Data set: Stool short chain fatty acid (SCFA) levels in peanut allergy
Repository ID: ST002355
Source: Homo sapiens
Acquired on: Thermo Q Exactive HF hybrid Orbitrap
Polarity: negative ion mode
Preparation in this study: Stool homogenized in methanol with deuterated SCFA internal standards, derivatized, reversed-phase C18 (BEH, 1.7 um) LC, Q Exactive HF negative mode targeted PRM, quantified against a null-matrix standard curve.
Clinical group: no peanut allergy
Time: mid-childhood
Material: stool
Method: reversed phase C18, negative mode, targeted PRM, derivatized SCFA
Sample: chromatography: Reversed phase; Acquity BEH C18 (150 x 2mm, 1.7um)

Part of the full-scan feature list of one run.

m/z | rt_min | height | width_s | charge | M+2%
274.960 | 7.40 | 6.0e3 | 7 | - | -
315.144 | 7.40 | 6.0e3 | 11 | - | -
317.150 | 7.40 | 1.0e4 | 2 | - | -
284.886 | 7.40 | 9.0e3 | 38 | - | -
315.863 | 7.40 | 6.7e3 | 8 | - | -
288.858 | 7.40 | 6.0e3 | 3 | - | -
215.067 | 7.40 | 6.0e3 | 17 | - | -
340.021 | 7.41 | 2.3e4 | 3 | - | -
209.833 | 7.41 | 2.1e4 | 65 | - | -
247.890 | 7.41 | 8.0e3 | 2 | - | -
242.874 | 7.41 | 9.0e3 | 11 | - | -
225.915 | 7.41 | 6.7e3 | 14 | - | -
186.113 | 7.41 | 6.1e3 | 2 | - | -
293.125 | 7.42 | 1.8e4 | 3 | - | -
357.012 | 7.42 | 6.4e3 | 2 | - | -
245.139 | 7.42 | 9.1e3 | 13 | - | -
453.285 | 7.43 | 8.9e3 | 3 | - | -
352.912 | 7.43 | 6.5e3 | 8 | - | -
183.913 | 7.44 | 6.2e3 | 12 | - | -
398.886 | 7.44 | 6.6e3 | 4 | - | -
247.890 | 7.44 | 6.1e3 | 9 | - | -
261.892 | 7.44 | 1.1e4 | 64 | - | -
187.941 | 7.44 | 7.3e3 | 10 | - | -
424.911 | 7.44 | 7.0e3 | 7 | - | -
213.037 | 7.44 | 6.4e3 | 7 | - | -
328.116 | 7.44 | 6.0e3 | 1 | - | -
364.877 | 7.45 | 1.3e4 | 123 | - | -
160.914 | 7.45 | 1.1e4 | 2 | - | -
217.107 | 7.45 | 6.0e3 | 5 | - | -
388.093 | 7.46 | 1.4e4 | 3 | - | -
361.074 | 7.46 | 7.3e3 | 2 | - | -
178.025 | 7.46 | 2.4e4 | 3 | - | -
249.918 | 7.47 | 6.4e3 | 3 | - | -
351.130 | 7.48 | 1.4e4 | 2 | - | -
365.160 | 7.48 | 1.2e4 | 6 | - | -
263.889 | 7.48 | 7.3e3 | 12 | - | -
179.034 | 7.48 | 7.1e3 | 8 | - | -
154.945 | 7.48 | 6.9e3 | 23 | - | -
386.862 | 7.48 | 6.6e3 | 7 | - | -
309.153 | 7.48 | 6.5e3 | 6 | - | -
